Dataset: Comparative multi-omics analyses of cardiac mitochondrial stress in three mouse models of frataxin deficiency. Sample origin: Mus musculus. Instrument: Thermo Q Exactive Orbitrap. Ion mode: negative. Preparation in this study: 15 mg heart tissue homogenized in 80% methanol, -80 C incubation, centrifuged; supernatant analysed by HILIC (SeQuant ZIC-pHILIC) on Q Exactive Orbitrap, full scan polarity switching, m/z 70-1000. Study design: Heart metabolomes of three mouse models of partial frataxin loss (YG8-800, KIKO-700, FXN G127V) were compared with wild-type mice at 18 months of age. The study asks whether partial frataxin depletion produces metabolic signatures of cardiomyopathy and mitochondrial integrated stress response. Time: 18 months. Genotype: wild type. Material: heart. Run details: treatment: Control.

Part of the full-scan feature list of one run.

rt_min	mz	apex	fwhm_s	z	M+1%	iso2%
0.18	116.934	8.5e4	8	-	-	-
0.20	114.936	1.7e5	105	-	-	-
0.24	116.934	8.8e4	9	-	-	-
0.27	127.003	7.7e4	7	-	-	-
0.31	108.975	2.1e4	9	-	-	-
0.38	149.945	4.0e4	31	-	-	-
0.38	142.998	2.7e4	8	-	-	-
0.49	151.009	2.6e4	31	-	-	-
0.51	142.998	2.6e4	15	-	-	-
0.53	122.025	1.6e5	24	-	-	-
0.60	116.934	6.2e4	9	-	-	-
0.67	154.037	2.2e4	43	-	-	-
0.69	151.009	2.9e4	38	-	-	-
0.71	109.001	6.4e4	56	-	-	-
0.71	229.062	2.5e4	56	-	-	-
0.76	116.934	6.0e4	81	-	-	-
0.76	108.975	2.3e4	9	-	-	-
0.89	134.897	3.6e4	28	-	-	-
0.91	149.945	3.3e4	11	-	-	-
1.09	122.025	1.6e5	20	1	9	-
1.18	108.975	2.2e4	18	-	-	-
1.23	109.001	5.4e4	12	-	-	-
1.25	149.988	8.3e4	54	-	-	-
1.25	151.008	2.7e4	78	-	-	-
1.25	150.044	2.2e4	24	-	-	-
1.38	142.998	2.5e4	81	-	-	-
1.43	270.942	3.9e4	84	-	-	-
1.45	122.025	1.7e5	35	-	-	-
1.61	198.892	2.1e4	88	-	-	-
1.68	180.926	4.7e4	139	-	-	-
1.68	154.037	2.7e4	68	-	-	-
1.75	109.000	5.7e4	50	-	-	-
1.77	695.311	2.9e4	7	-	-	-
1.77	220.944	2.3e4	76	-	-	-
1.79	109.001	5.6e4	8	-	-	-
1.81	165.041	2.2e5	14	-	-	-
1.81	313.078	1.2e5	19	-	-	-
1.81	223.028	5.1e4	27	-	-	-
1.81	240.059	3.3e4	20	-	-	-
1.81	169.834	3.3e4	17	-	-	-
1.83	339.200	4.1e4	13	-	-	-
1.86	412.966	1.7e5	9	1	8	-
1.86	149.989	8.1e4	74	-	-	-
1.86	437.240	8.1e4	12	1	23	-
1.86	410.221	7.3e4	9	1	25	32
1.86	368.976	7.3e4	10	-	-	-
1.86	474.967	2.7e4	9	-	-	-
1.86	390.240	2.5e4	9	-	-	-
1.86	420.250	2.1e4	8	-	-	-
1.88	325.184	1.1e5	12	1	23	-
1.88	318.980	3.9e4	9	-	-	-
1.88	329.047	2.4e4	8	-	-	-
1.88	204.913	2.2e4	92	-	-	-
1.90	362.970	6.1e4	9	-	-	-
1.90	309.174	4.3e4	10	-	-	-
1.90	445.200	3.9e4	12	-	-	-
1.90	295.155	2.7e4	10	-	-	-
1.90	150.005	2.2e4	14	-	-	-
1.92	312.973	8.4e4	8	-	-	-
1.92	268.983	5.8e4	8	-	-	-
1.92	167.837	2.8e4	17	-	-	-
1.92	314.078	2.6e4	14	-	-	-
1.94	283.110	3.5e4	9	-	-	-
1.94	445.186	2.8e4	11	-	-	-
1.94	205.160	2.8e4	28	-	-	-
1.97	239.060	2.2e5	24	-	-	-
1.99	150.044	2.9e4	6	-	-	-
1.99	241.057	2.8e4	20	-	-	-
2.01	122.025	1.5e5	13	-	-	-
2.01	211.134	1.3e5	10	-	-	-
2.01	287.078	9.2e4	10	-	-	-
2.01	369.051	5.0e4	9	-	-	-
2.01	302.234	4.1e4	9	-	-	-
2.01	227.056	3.6e4	9	-	-	-
2.03	197.118	4.0e4	11	-	-	-
2.03	472.219	4.0e4	15	-	-	-
2.03	448.137	2.9e4	11	-	-	-
2.03	553.240	2.3e4	10	-	-	-
2.05	169.049	1.6e5	5	-	-	-
2.05	287.150	2.3e4	10	-	-	-
2.07	103.976	7.6e4	6	-	-	-
2.07	212.899	5.9e4	7	-	-	-
2.07	588.231	5.8e4	6	-	-	-
2.07	249.153	2.9e4	6	-	-	-
2.07	385.046	2.7e4	5	-	-	-
2.07	352.105	2.3e4	90	-	-	-
2.09	485.019	1.6e5	5	-	-	-
2.09	101.002	1.4e5	7	-	-	-
2.09	365.001	7.8e4	7	-	-	-
2.09	293.212	4.7e4	15	-	-	-
2.09	673.124	3.7e4	5	-	-	-
2.09	168.457	3.1e4	5	-	-	-
2.11	297.956	1.6e5	6	-	-	-
2.11	269.212	1.5e5	12	1	21	-
2.11	294.982	1.5e5	7	-	-	-
2.11	447.134	1.2e5	13	-	-	-
2.11	225.186	7.4e4	12	-	-	-
2.11	295.228	7.2e4	16	-	-	-
2.11	344.135	3.9e4	10	-	-	-
2.11	583.360	2.9e4	16	-	-	-
2.11	254.077	2.6e4	8	-	-	-
2.11	192.067	2.5e4	18	-	-	-
2.13	227.202	2.0e5	16	1	17	-
2.13	277.181	6.7e4	11	-	-	-
2.13	233.046	6.7e4	7	-	-	-
2.13	252.080	6.0e4	12	-	-	-
2.13	225.062	4.9e4	12	-	-	-
2.15	297.243	8.9e4	16	1	32	-
2.15	414.213	8.1e4	12	-	-	-
2.15	267.196	6.5e4	11	-	-	-
2.15	362.172	4.8e4	10	-	-	-
2.15	223.134	2.8e4	13	-	-	-
2.15	277.144	2.6e4	20	-	-	-
2.15	561.312	2.3e4	10	-	-	-
2.17	223.170	1.6e5	10	1	21	-
2.17	290.197	3.9e4	7	-	-	-
2.17	151.008	2.5e4	28	-	-	-
2.17	255.197	2.5e4	9	-	-	-
2.17	243.196	2.4e4	10	-	-	-
2.19	213.186	5.7e4	16	-	-	-
2.19	165.055	5.5e4	13	-	-	-
2.19	221.155	3.4e4	9	-	-	-
2.19	595.251	2.8e4	10	-	-	-
2.19	309.207	2.5e4	15	-	-	-
2.19	224.093	2.2e4	5	-	-	-
2.21	293.176	2.2e5	11	1	18	-
2.21	311.223	2.2e5	12	1	18	-
2.21	241.181	1.8e5	10	1	17	-
2.21	229.036	7.7e4	6	-	-	-
2.21	405.228	4.6e4	14	-	-	-
2.21	241.108	2.9e4	7	-	-	-
2.21	289.057	2.6e4	5	-	-	-
2.23	239.165	2.8e5	10	1	14	-
2.23	286.130	3.5e4	7	-	-	-
2.23	517.286	3.4e4	11	-	-	-
2.25	197.155	1.0e5	11	1	15	-
2.25	473.260	5.1e4	12	-	-	-
2.25	274.112	5.0e4	9	-	-	-
2.25	271.228	3.4e4	12	-	-	-
2.27	122.025	1.5e5	61	-	-	-
2.27	149.988	8.7e4	9	-	-	-
2.27	201.150	7.1e4	10	-	-	-
2.27	261.007	6.9e4	9	-	-	-
2.27	271.082	6.1e4	7	-	-	-
2.27	149.061	4.9e4	12	-	-	-
2.27	249.149	4.8e4	12	-	-	-
2.27	313.238	4.2e4	28	-	-	-
2.27	151.008	3.0e4	66	-	-	-
2.27	177.055	2.4e4	9	-	-	-
2.29	164.978	6.3e4	10	-	-	-
2.29	195.139	5.7e4	11	-	-	-
2.29	169.834	3.9e4	18	-	-	-
2.29	149.945	3.8e4	76	-	-	-
2.29	167.837	3.8e4	14	-	-	-
2.29	237.150	3.4e4	14	-	-	-
2.29	142.997	2.3e4	25	-	-	-
2.31	215.165	1.6e5	10	1	13	-
2.31	185.155	1.4e5	10	1	13	-
2.31	315.974	9.9e4	9	-	-	-
2.31	288.956	8.8e4	7	-	-	-
2.31	484.983	6.6e4	5	-	-	-
2.31	429.234	5.9e4	10	-	-	-
2.31	194.988	5.3e4	9	-	-	-
2.31	240.994	4.1e4	6	-	-	-
2.31	313.000	4.1e4	6	-	-	-
2.31	314.979	3.8e4	5	-	-	-
2.31	327.218	3.2e4	29	-	-	-
2.31	290.952	2.9e4	5	-	-	-
2.31	457.183	2.8e4	10	-	-	-
2.31	92.026	2.5e4	5	-	-	-
2.31	229.144	2.4e4	25	-	-	-
2.31	244.138	2.4e4	6	-	-	-
2.31	119.039	2.2e4	58	-	-	-
2.33	270.989	4.9e4	6	-	-	-
2.33	209.118	3.6e4	17	-	-	-
2.33	227.165	2.9e4	14	-	-	-
2.33	201.077	2.5e4	20	-	-	-
2.33	469.182	2.3e4	11	-	-	-
2.38	109.001	5.8e4	14	-	-	-
2.38	183.139	5.5e4	17	-	-	-
2.38	385.208	4.4e4	9	-	-	-
2.38	315.254	4.1e4	13	-	-	-
2.38	293.161	3.3e4	6	-	-	-
2.38	272.097	3.0e4	13	-	-	-
2.38	223.038	2.7e4	5	-	-	-
2.40	179.065	4.9e4	10	-	-	-
2.40	285.207	2.8e4	18	-	-	-
2.40	245.103	2.3e4	9	-	-	-
2.40	125.900	2.2e4	6	-	-	-
2.42	273.030	8.8e4	8	-	-	-
2.42	181.051	4.0e4	10	-	-	-
2.44	253.145	6.2e4	12	-	-	-
2.44	227.041	5.4e4	8	-	-	-
2.44	229.062	2.3e4	50	-	-	-
2.44	325.202	2.2e4	12	-	-	-
2.46	169.123	1.0e5	13	-	-	-
2.46	215.129	5.6e4	9	-	-	-
2.46	260.096	3.7e4	10	-	-	-
2.46	316.086	3.2e4	8	-	-	-
2.48	144.045	3.0e5	9	-	-	-
2.50	109.001	5.0e4	9	-	-	-
2.50	321.044	4.4e4	12	-	-	-
2.50	249.032	4.2e4	8	-	-	-
2.50	167.108	2.7e4	18	-	-	-
2.53	217.144	2.7e4	15	-	-	-
2.53	203.129	2.5e4	12	-	-	-
2.55	245.049	1.5e5	8	-	-	-
2.55	74.962	2.4e4	46	-	-	-
2.57	173.118	1.3e5	9	-	-	-
2.59	385.162	1.7e5	12	1	20	-
2.61	249.023	1.0e5	10	-	-	-
2.61	155.108	5.4e4	13	-	-	-
2.61	122.033	4.2e4	14	-	-	-
2.61	220.101	3.1e4	9	-	-	-
2.63	195.066	6.3e4	9	-	-	-
2.63	191.108	5.0e4	10	-	-	-
2.63	132.057	2.5e4	22	-	-	-
2.63	142.998	2.3e4	61	-	-	-
2.63	221.045	2.1e4	8	-	-	-
2.65	246.992	1.1e5	8	-	-	-
2.65	244.065	2.9e4	8	-	-	-
2.65	122.061	2.4e4	10	-	-	-
2.68	228.070	3.0e5	8	1	11	6
2.70	201.113	1.4e5	9	1	10	-
2.70	177.092	3.2e4	12	-	-	-
2.70	183.004	3.1e4	10	-	-	-
2.70	125.900	2.1e4	26	-	-	-
2.72	329.190	5.6e4	12	-	-	-
2.72	108.046	4.6e4	21	-	-	-
2.72	109.034	2.6e4	237	-	-	-
2.72	258.080	2.2e4	18	-	-	-
2.74	277.123	2.5e4	12	-	-	-
2.76	242.007	2.3e5	8	-	-	-
2.76	213.026	1.5e5	8	-	-	-
2.76	248.080	1.3e5	18	2	26	-
2.76	179.011	1.1e5	8	-	-	-
2.76	202.054	9.8e4	8	-	-	-
2.78	395.007	2.6e4	8	-	-	-
2.78	153.092	2.2e4	17	-	-	-
2.80	98.967	4.7e4	56	-	-	-
2.80	165.055	4.0e4	12	-	-	-
2.80	208.061	3.3e4	8	-	-	-
2.83	355.089	1.7e5	13	1	16	34
2.83	141.092	8.9e4	14	-	-	-
2.83	198.892	2.3e4	35	-	-	-
2.83	260.096	2.1e4	6	-	-	-
2.85	150.002	3.5e4	139	-	-	-
2.85	225.113	2.8e4	13	-	-	-
2.85	150.044	2.7e4	24	-	-	-
2.85	127.113	2.5e4	5	-	-	-
2.85	149.947	2.4e4	14	-	-	-
2.87	195.030	1.1e5	8	-	-	-
2.87	149.988	8.1e4	45	-	-	-
2.87	329.176	5.6e4	9	-	-	-
2.87	109.000	5.6e4	32	-	-	-
2.87	119.038	3.5e4	17	-	-	-
2.87	151.020	3.4e4	45	-	-	-
2.89	171.103	3.0e5	10	1	8	-
2.89	134.895	1.4e5	67	-	-	-
2.89	236.096	7.9e4	8	-	-	-
2.89	239.048	5.5e4	7	-	-	-
2.89	163.076	2.9e4	8	-	-	-
2.89	256.101	2.6e4	7	-	-	-
2.89	315.174	2.5e4	7	-	-	-
2.89	241.574	2.2e4	9	-	-	-
2.89	118.041	2.1e4	25	-	-	-
2.91	157.087	1.5e5	13	-	-	-
2.91	187.097	1.1e5	10	-	-	-
2.91	185.118	9.9e4	9	-	-	-
2.91	358.187	9.6e4	7	-	-	-
2.91	136.892	4.3e4	29	-	-	-
2.91	277.155	3.2e4	7	-	-	-
2.91	139.076	2.8e4	8	-	-	-
2.91	200.129	2.7e4	9	-	-	-
2.91	418.281	2.7e4	7	-	-	-
2.91	227.129	2.1e4	45	-	-	-
2.93	243.171	1.2e5	5	-	-	-
2.93	512.268	8.9e4	21	1	30	-
2.93	169.087	8.0e4	8	-	-	-
2.93	148.040	5.4e4	8	-	-	-
2.93	199.134	4.0e4	8	-	-	-
2.93	229.144	3.9e4	7	-	-	-
2.93	213.113	3.8e4	7	-	-	-
2.93	183.102	3.7e4	8	-	-	-
2.93	199.097	3.2e4	19	-	-	-
2.93	189.113	2.9e4	13	-	-	-
2.93	215.165	2.8e4	18	-	-	-
2.93	197.082	2.3e4	17	-	-	-
2.96	175.097	1.9e5	7	-	-	-
2.96	168.005	1.2e5	5	-	-	-
2.96	127.076	1.1e5	7	-	-	-
2.96	401.156	5.9e4	7	-	-	-
2.96	185.028	5.4e4	7	-	-	-
2.96	186.113	4.7e4	7	-	-	-
2.96	155.071	4.4e4	13	-	-	-
2.96	199.061	3.5e4	8	-	-	-
2.96	211.097	3.5e4	13	-	-	-
2.96	331.191	3.0e4	8	-	-	-
2.96	340.224	2.7e4	5	-	-	-
2.96	215.092	2.4e4	5	-	-	-
2.98	122.072	1.6e5	9	-	-	-
2.98	207.012	1.1e5	8	-	-	-
2.98	321.210	5.2e4	7	-	-	-
2.98	187.134	4.7e4	12	-	-	-
2.98	305.173	3.7e4	11	-	-	-
2.98	596.287	2.3e4	5	-	-	-
3.00	149.989	7.1e4	60	-	-	-
3.00	194.906	4.5e4	22	-	-	-
3.00	390.249	3.0e4	7	-	-	-
3.02	228.160	8.1e4	8	-	-	-
3.02	232.065	7.8e4	9	-	-	-
3.02	311.223	2.2e4	11	-	-	-
3.04	356.103	1.5e5	19	1	16	-
3.07	109.001	4.8e4	25	-	-	-
3.07	332.059	4.5e4	12	-	-	-
3.07	296.082	4.5e4	21	-	-	-
3.09	112.981	1.0e5	7	-	-	-
3.09	204.970	8.9e4	190	-	-	-
3.09	229.156	2.4e4	19	-	-	-
3.11	122.025	1.5e5	128	-	-	-
3.11	112.980	4.4e4	8	-	-	-
3.11	202.026	2.2e4	28	-	-	-
3.13	270.942	3.2e4	179	-	-	-
3.13	119.039	2.4e4	9	-	-	-
3.15	101.981	4.9e4	19	-	-	-
3.15	142.998	2.3e4	45	-	-	-
3.18	226.978	1.9e5	11	-	-	-
3.18	194.988	1.6e5	15	-	-	-
3.18	257.969	3.6e4	11	-	-	-
3.20	197.963	1.9e5	12	-	-	-
3.20	248.960	9.4e4	9	-	-	-
3.20	170.944	8.3e4	16	-	-	-
3.20	152.978	4.8e4	15	-	-	-
3.20	103.976	2.5e4	12	-	-	-
3.20	150.005	2.1e4	58	-	-	-
3.22	112.989	1.3e5	19	-	-	-
3.22	112.954	8.1e4	13	-	-	-
3.22	74.962	2.3e4	128	-	-	-
3.24	172.941	2.6e4	16	-	-	-
3.33	109.000	5.0e4	19	-	-	-
3.33	119.039	2.4e4	7	-	-	-
3.38	209.990	3.1e4	28	-	-	-
3.38	150.044	2.9e4	12	-	-	-
3.38	119.039	2.1e4	51	-	-	-
3.40	119.947	2.9e5	113	-	-	-
3.42	121.041	1.3e5	16	-	-	-
3.42	211.061	2.5e4	19	-	-	-
3.44	224.894	2.3e5	16	-	-	-
3.44	222.897	2.2e5	16	-	-	-
3.44	92.928	1.8e5	19	-	-	-
3.44	220.852	5.8e4	12	-	-	-
3.44	109.000	4.9e4	20	-	-	-
3.44	172.098	4.6e4	54	-	-	-
3.44	138.002	4.4e4	234	-	-	-
3.44	247.871	3.9e4	17	-	-	-
3.44	324.798	3.5e4	8	-	-	-
3.44	103.952	3.3e4	19	-	-	-
3.44	245.874	3.2e4	19	-	-	-
3.44	346.780	3.0e4	12	-	-	-
3.44	326.795	2.8e4	11	-	-	-
3.44	152.884	2.4e4	16	-	-	-
3.46	155.017	1.5e5	19	-	-	-
3.46	94.925	1.2e5	19	-	-	-
3.46	122.898	7.7e4	16	-	-	-
3.46	226.891	7.4e4	17	-	-	-
3.46	218.855	4.4e4	13	-	-	-
3.46	156.965	4.2e4	267	-	-	-
3.46	166.888	4.1e4	16	-	-	-
3.46	348.777	2.4e4	11	-	-	-
3.46	151.008	2.3e4	29	-	-	-
3.49	121.944	9.5e4	112	-	-	-
3.49	404.984	3.5e4	15	-	-	-
3.49	150.887	2.3e4	19	-	-	-
3.51	125.036	2.7e5	19	1	5	-
3.53	402.987	3.9e4	15	-	-	-
3.55	109.001	5.1e4	11	-	-	-
3.62	301.104	1.9e5	27	1	14	-
3.62	109.000	5.9e4	16	-	-	-
3.62	300.181	5.1e4	55	-	-	-
3.62	151.009	2.7e4	28	-	-	-
3.67	277.059	2.0e5	24	1	12	36
3.67	304.078	6.0e4	22	-	-	-
3.69	180.033	5.0e4	16	-	-	-
3.71	183.926	8.7e4	9	-	-	-
3.71	222.937	5.9e4	139	-	-	-
3.71	174.023	3.9e4	15	-	-	-
3.71	185.924	3.3e4	7	-	-	-
3.71	220.887	3.0e4	7	-	-	-
3.78	149.061	6.7e4	39	-	-	-
3.78	181.051	2.3e4	26	-	-	-
3.78	198.892	2.2e4	100	-	-	-
3.82	151.009	2.5e4	27	-	-	-
3.85	188.986	1.2e5	11	-	-	-
3.87	151.051	9.7e4	22	-	-	-
3.92	175.072	9.2e4	18	-	-	-
3.94	211.072	3.7e4	22	-	-	-
3.96	149.988	8.0e4	52	-	-	-
3.96	152.996	2.3e4	255	-	-	-
3.96	119.030	2.2e4	125	-	-	-
4.01	248.079	5.2e4	23	-	-	-
